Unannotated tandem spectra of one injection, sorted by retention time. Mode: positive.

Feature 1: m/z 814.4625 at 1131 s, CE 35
412.4274|7; 430.3896|8; 472.3147|6; 574.3345|9; 592.4035|35; 616.3983|3; 634.4041|54; 652.3358|38; 754.3854|100; 796.4020|4

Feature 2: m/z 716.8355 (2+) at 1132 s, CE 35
226.1026|10; 340.2468|5; 342.3051|6; 436.1203|6; 445.2045|5; 453.0155|9; 490.3136|38; 524.1428|23; 534.4457|22; 552.2426|100; 566.3350|5; 699.3596|18; 845.1924|8; 876.7842|14

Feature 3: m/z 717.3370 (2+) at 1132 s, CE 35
226.2647|32; 325.3813|6; 340.3365|8; 436.2325|21; 453.1063|12; 490.3978|32; 524.2432|6; 534.2874|23; 552.3812|100; 613.8148|7; 650.1363|12; 699.3536|10; 815.3173|7; 1233.4059|13

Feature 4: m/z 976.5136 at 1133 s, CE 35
574.3508|12; 592.5430|11; 634.4460|6; 754.4059|39; 814.4300|35; 915.7045|11; 916.4369|100; 958.4774|4

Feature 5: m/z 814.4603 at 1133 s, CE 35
412.4042|8; 430.3925|7; 472.4883|5; 574.3787|5; 592.3760|21; 633.7485|7; 634.5109|23; 652.3883|21; 754.4139|100; 796.4368|4

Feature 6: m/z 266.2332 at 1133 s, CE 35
138.1116|3; 147.1432|13; 166.0214|9; 166.9259|6; 173.9895|11; 202.0805|43; 222.0585|6; 222.8832|4; 238.0636|100; 239.0337|4; 248.2940|10; 249.2146|17; 251.2752|4; 258.2664|13

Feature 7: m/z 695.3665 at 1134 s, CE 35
221.1797|9; 222.1002|70; 236.2055|5; 293.2567|100; 457.2529|29; 474.3362|47; 513.2990|13; 531.2765|48; 677.3814|17; 678.3885|39

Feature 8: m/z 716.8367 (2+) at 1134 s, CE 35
226.1137|22; 303.0873|24; 436.1569|31; 453.0828|25; 490.2952|47; 534.0160|30; 552.3693|100; 553.2792|20; 628.5457|27; 647.9750|25; 698.4711|29; 699.5231|22; 783.0596|41; 814.9277|38

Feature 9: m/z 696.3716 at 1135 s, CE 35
222.1588|98; 223.1829|36; 293.2146|100; 294.2446|71; 457.3097|15; 458.2402|37; 474.3334|26; 475.2848|51; 513.6036|9; 514.3322|16; 531.2688|16; 532.3732|60; 678.4059|24; 679.3512|67

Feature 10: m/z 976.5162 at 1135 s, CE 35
573.5860|4; 574.4393|9; 591.5638|5; 592.4717|11; 634.3751|4; 753.5119|4; 754.4158|14; 814.4186|6; 915.3784|31; 916.3984|100

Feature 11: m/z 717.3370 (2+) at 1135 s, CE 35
375.3088|18; 534.3365|28; 537.1312|32; 552.2661|100; 553.2713|29; 656.2507|20; 659.1450|18; 666.5198|21; 699.0350|17; 809.5208|19; 814.3884|30; 819.3877|22; 839.1135|40; 842.1761|16

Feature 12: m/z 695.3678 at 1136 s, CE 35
222.1573|71; 236.1164|4; 293.2078|100; 457.2328|29; 474.3011|40; 513.3660|15; 531.3906|46; 677.3571|13; 678.3217|42; 679.4188|4

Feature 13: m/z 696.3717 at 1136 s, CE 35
222.1714|93; 223.2175|37; 236.1216|6; 293.1383|100; 294.2276|77; 457.2636|16; 458.2225|42; 474.3056|24; 475.3873|61; 514.4105|18; 531.2612|19; 532.3892|71; 678.5157|36; 679.3669|64

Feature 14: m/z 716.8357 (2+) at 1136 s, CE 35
303.1468|45; 401.0652|47; 499.3889|40; 503.1815|43; 509.7911|34; 552.2625|100; 553.2441|36; 569.1515|27; 644.3013|28; 661.5314|63; 698.5480|100; 789.8481|31; 814.6010|35; 882.7412|50

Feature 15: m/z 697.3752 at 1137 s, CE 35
222.1720|92; 223.2058|58; 293.2335|88; 294.2221|95; 295.2018|48; 458.2628|25; 459.2875|28; 475.3381|36; 476.3276|61; 515.4628|23; 532.3859|48; 533.4050|72; 679.3403|41; 680.4370|100

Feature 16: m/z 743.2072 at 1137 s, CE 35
303.1682|100; 435.1730|47; 465.1691|27; 550.7529|59; 580.4747|41; 581.3630|57; 595.8743|20; 597.0087|22; 631.8927|24; 661.8932|39; 676.8605|28; 693.7426|35; 713.1879|41; 724.4296|40

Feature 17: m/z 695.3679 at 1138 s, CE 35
222.1223|75; 236.1212|6; 293.2069|100; 457.2742|30; 474.3962|40; 513.3059|16; 531.2773|54; 677.3282|16; 678.3719|44

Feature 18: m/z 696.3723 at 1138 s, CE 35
221.1329|9; 222.1366|90; 223.1353|36; 293.2470|100; 294.3391|81; 457.3384|18; 458.2830|32; 474.2070|22; 475.3653|54; 514.3808|13; 531.2049|18; 532.4409|56; 678.3423|30; 679.3549|63

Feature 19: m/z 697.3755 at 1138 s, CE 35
222.1557|83; 223.1485|69; 293.2399|98; 294.2477|100; 295.2395|49; 458.3403|33; 459.3694|31; 475.3021|37; 476.2935|61; 515.4025|21; 532.3663|46; 533.3201|87; 679.4257|35; 680.3511|92

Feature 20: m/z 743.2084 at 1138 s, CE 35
513.3365|30; 561.3632|41; 564.7198|40; 571.8747|25; 580.1005|50; 646.8669|25; 656.0982|48; 667.5908|66; 676.8289|47; 693.4185|67; 697.8725|30; 712.7531|42; 724.4710|59; 727.7414|100

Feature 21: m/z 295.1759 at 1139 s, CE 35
115.0861|42; 145.0063|9; 147.0047|10; 163.0108|18; 210.1217|8; 223.0535|50; 224.2434|100; 239.1532|11; 250.0112|6; 251.2993|6; 258.9767|56; 267.2223|6; 276.9881|20; 278.0771|9

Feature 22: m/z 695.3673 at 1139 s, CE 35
222.2106|74; 236.2616|4; 293.2504|100; 294.2166|3; 457.3561|25; 474.2987|50; 513.2772|12; 531.2857|46; 677.4366|18; 678.4062|41

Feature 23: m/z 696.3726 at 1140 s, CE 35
222.1082|90; 223.1094|51; 293.2289|100; 294.2320|73; 457.1707|20; 458.3237|37; 474.2798|33; 475.3953|61; 513.3344|7; 514.3198|20; 531.3158|18; 532.2972|68; 678.4175|27; 679.3478|69

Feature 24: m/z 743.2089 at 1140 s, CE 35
303.2240|19; 343.3174|14; 459.0089|20; 562.4289|100; 578.0300|43; 580.6216|39; 595.7694|37; 627.1926|28; 667.2274|22; 676.7094|43; 698.5104|7; 705.5578|87; 713.3140|11

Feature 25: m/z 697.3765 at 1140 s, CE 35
222.1017|80; 223.1490|66; 224.2151|19; 293.1869|90; 294.2188|100; 295.3559|52; 458.3199|25; 459.3067|29; 475.2783|43; 476.3082|57; 532.3188|28; 533.3460|62; 679.3574|40; 680.4355|100

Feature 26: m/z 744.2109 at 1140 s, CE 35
303.1004|100; 304.1035|89; 434.9163|18; 465.1650|30; 551.9556|12; 558.0334|18; 596.7571|28; 598.1370|28; 611.7590|19; 628.0574|16; 662.7493|41; 677.6513|19; 694.4894|15; 726.4603|19

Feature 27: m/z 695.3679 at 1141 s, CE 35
221.0607|6; 222.2252|75; 236.2863|6; 293.1844|100; 457.2622|23; 474.2626|46; 513.3466|14; 531.3703|42; 532.3651|3; 677.4217|18; 678.3894|49

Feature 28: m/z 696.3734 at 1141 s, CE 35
222.1877|73; 223.1300|41; 293.2040|100; 294.3036|75; 457.1711|20; 458.2892|29; 474.2903|25; 475.3391|50; 513.3486|5; 514.3261|20; 531.3307|17; 532.3226|58; 678.4602|33; 679.3927|57

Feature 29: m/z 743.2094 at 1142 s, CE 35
303.2645|100; 327.1251|18; 435.2272|59; 464.7744|30; 477.0557|40; 521.2813|16; 541.2178|26; 579.0317|36; 581.0039|20; 597.0025|44; 605.2337|20; 611.0026|62; 632.2739|26; 693.3169|27

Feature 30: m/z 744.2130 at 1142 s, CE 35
303.2054|100; 304.1585|41; 379.2416|73; 434.8684|53; 466.0441|40; 496.1844|51; 523.2718|45; 596.7578|55; 611.8583|99; 663.0617|71; 693.8107|38; 698.3446|51; 699.6006|82; 722.1249|39

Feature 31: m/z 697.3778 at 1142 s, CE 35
222.1783|75; 223.1638|71; 224.2427|30; 293.2246|100; 294.2080|100; 295.3163|42; 458.2792|24; 459.3417|41; 475.2884|43; 476.3005|59; 532.3077|35; 533.2845|73; 679.3316|34; 680.3220|80

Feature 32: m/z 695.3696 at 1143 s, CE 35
221.1957|7; 222.2339|71; 236.2431|8; 293.1970|100; 457.2924|31; 474.1895|50; 513.3167|17; 531.2756|44; 677.4333|19; 678.5026|40

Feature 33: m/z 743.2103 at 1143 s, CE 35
303.1346|100; 327.1653|4; 345.1129|4; 369.0768|3; 435.1282|19; 465.0798|15; 477.1258|4; 489.2328|10; 557.2108|4; 596.9453|22; 610.8598|17; 724.9050|9

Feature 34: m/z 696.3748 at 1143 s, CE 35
222.1410|100; 223.2171|32; 236.1298|7; 293.2164|99; 294.1915|68; 457.2314|18; 458.2964|38; 474.3271|35; 475.2538|44; 514.2781|19; 531.3140|30; 532.3598|56; 678.3620|27; 679.4478|60

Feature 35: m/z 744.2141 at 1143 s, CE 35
303.0356|78; 393.4348|35; 435.3183|56; 436.3572|32; 465.0702|66; 555.9473|89; 557.4432|36; 573.8635|32; 595.2532|81; 597.9741|63; 611.5533|57; 623.3157|33; 653.6712|37; 662.9106|100

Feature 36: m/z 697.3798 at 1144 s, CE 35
222.1505|95; 223.1160|59; 224.1805|34; 293.2261|94; 294.2271|100; 295.3260|51; 458.2557|31; 459.2399|32; 475.3302|41; 476.3335|53; 532.4490|55; 533.4239|57; 679.4146|42; 680.4026|89

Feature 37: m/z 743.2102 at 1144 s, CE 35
303.1221|100; 345.1104|4; 435.1247|9; 448.9523|4; 465.0395|12; 579.1146|3; 581.0620|4; 597.1126|10; 610.8702|14

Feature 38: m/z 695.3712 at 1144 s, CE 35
221.1511|8; 222.2074|89; 236.1079|7; 293.2237|100; 457.2451|32; 474.3540|49; 513.3147|17; 531.2675|59; 677.4904|21; 678.3712|44

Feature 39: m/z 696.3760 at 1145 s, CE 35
222.1242|99; 223.1667|39; 293.2006|100; 294.1783|74; 457.3083|22; 458.3201|34; 474.3397|37; 475.3755|54; 513.3621|9; 514.3206|16; 531.4540|26; 532.4602|56; 678.3504|37; 679.3777|73

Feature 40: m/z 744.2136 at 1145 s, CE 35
303.0717|100; 304.0832|82; 435.0432|9; 436.1078|9; 448.2143|4; 450.0378|7; 464.9974|12; 466.0070|22; 596.9092|7; 597.9257|15; 610.8461|6; 611.8776|31; 624.0934|4; 677.7723|8

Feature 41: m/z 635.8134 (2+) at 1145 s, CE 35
255.0542|6; 256.1094|4; 397.0607|4; 474.3237|8; 574.5311|5; 575.3079|47; 576.1755|5; 591.3099|4; 592.3465|3; 617.3248|100; 618.4351|29

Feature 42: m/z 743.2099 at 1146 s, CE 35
303.1045|100; 344.8892|6; 435.1302|16; 449.1425|7; 465.1670|22; 477.0915|6; 542.5950|5; 575.5670|5; 579.2432|6; 580.9883|9; 597.0861|26; 611.0588|22; 725.3300|5; 728.1647|5

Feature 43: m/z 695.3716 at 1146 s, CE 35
222.1434|85; 236.1561|4; 293.1699|100; 457.1824|34; 474.2872|49; 513.3085|16; 531.2941|50; 677.4668|18; 678.4728|38

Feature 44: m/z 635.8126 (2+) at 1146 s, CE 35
221.0864|8; 256.4650|11; 397.4101|4; 423.2343|5; 436.2659|3; 473.3399|20; 474.3481|6; 574.6727|10; 575.3918|60; 603.3404|6; 605.6067|4; 617.4199|100; 618.5560|13; 775.9744|6

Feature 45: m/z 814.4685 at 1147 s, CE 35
412.4147|3; 430.4285|8; 574.3738|15; 592.4284|9; 605.3087|4; 616.4959|7; 634.4141|100; 652.4743|4; 753.6385|8; 754.3924|61; 796.2782|3

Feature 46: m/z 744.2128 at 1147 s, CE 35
313.0704|11; 378.9658|73; 404.8041|12; 434.8023|16; 516.0092|62; 551.6060|20; 581.7857|34; 596.6647|83; 597.3770|41; 656.7619|10; 662.5186|16; 663.2167|23; 677.6817|100; 678.3627|75

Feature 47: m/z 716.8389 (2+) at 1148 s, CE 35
242.5876|25; 448.1954|28; 457.1882|28; 536.7119|43; 561.4976|30; 568.7270|93; 571.0106|39; 585.1934|35; 613.6035|100; 676.6065|87; 767.9557|35; 769.7431|55; 824.0213|37; 838.2253|28

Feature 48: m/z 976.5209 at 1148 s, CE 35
574.4433|8; 592.3972|16; 634.3917|3; 652.4140|5; 754.4258|10; 916.3789|100

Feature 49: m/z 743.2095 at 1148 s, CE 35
377.0591|22; 515.0150|73; 524.0853|32; 580.7123|25; 595.8204|28; 622.7844|24; 630.7498|23; 655.6907|55; 676.7733|100; 677.7347|47; 693.3094|42; 693.9869|17; 724.4744|25; 725.2653|40

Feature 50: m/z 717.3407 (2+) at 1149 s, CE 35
260.2795|65; 474.0339|44; 483.0073|65; 493.2462|43; 537.1392|61; 554.9425|45; 556.9037|42; 618.1525|42; 699.0807|63; 700.5148|54; 814.3085|35; 898.5557|100; 900.6426|50; 1213.5854|36

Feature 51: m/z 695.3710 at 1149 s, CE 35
221.2594|6; 222.1685|77; 236.2106|6; 293.1632|100; 457.2769|24; 474.2505|54; 475.2750|3; 513.2866|18; 531.2872|52; 677.3379|16; 678.3864|39

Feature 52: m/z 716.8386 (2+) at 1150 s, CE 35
445.3298|34; 450.5663|40; 521.3237|71; 552.4811|82; 554.2589|54; 607.2892|72; 663.3857|76; 668.6917|58; 677.5912|65; 683.6415|84; 698.2957|100; 699.6646|54; 779.3040|78; 1183.3717|39

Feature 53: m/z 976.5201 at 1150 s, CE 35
574.3303|12; 592.4593|18; 634.4746|3; 652.3818|5; 754.3755|12; 916.4504|100

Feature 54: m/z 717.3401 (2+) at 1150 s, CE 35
226.2599|30; 541.2814|53; 542.6208|50; 546.6363|40; 626.6199|44; 655.6850|45; 657.5873|28; 673.0625|36; 685.2355|27; 687.4890|29; 699.4835|32; 789.2648|82; 815.6370|100; 822.5633|51

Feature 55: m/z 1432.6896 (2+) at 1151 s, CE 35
1030.5631|5; 1048.4277|14; 1210.5059|10; 1270.3452|3; 1372.4283|100

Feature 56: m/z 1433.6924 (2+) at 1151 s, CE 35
754.4078|3; 1030.4431|6; 1031.5198|3; 1048.4546|16; 1049.5156|6; 1108.4357|4; 1210.4559|12; 1211.4961|5; 1270.4568|4; 1372.4855|100; 1373.5042|73

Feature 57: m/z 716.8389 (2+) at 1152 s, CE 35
217.3601|43; 363.8109|64; 542.7123|67; 554.1732|43; 646.8181|36; 657.4632|33; 668.6222|45; 672.4822|60; 698.7612|100; 844.2377|55; 854.3991|34; 964.2910|71; 971.8582|54; 1002.2371|77

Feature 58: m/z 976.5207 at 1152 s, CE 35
545.3036|3; 574.3439|10; 592.4537|17; 634.5427|3; 652.3099|5; 754.3982|13; 814.4261|4; 916.4054|100

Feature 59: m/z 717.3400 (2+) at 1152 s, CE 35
536.5258|58; 539.6686|42; 543.0010|45; 592.5731|50; 650.2761|100; 657.5449|39; 660.3647|53; 699.2575|82; 800.6243|71; 802.4487|52; 854.8310|49; 879.4487|50; 894.3874|37; 1268.4728|61

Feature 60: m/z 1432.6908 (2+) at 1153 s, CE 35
754.4031|4; 1030.5270|6; 1048.4835|12; 1108.5493|3; 1210.4335|11; 1372.5060|100

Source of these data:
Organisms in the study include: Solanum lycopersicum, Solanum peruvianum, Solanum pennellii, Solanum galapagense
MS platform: LTQ-FT (Thermo Fisher Scientific)
Sample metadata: cultivar: LA1408; organism: Solanum galapagense; tissue: fruit
Title: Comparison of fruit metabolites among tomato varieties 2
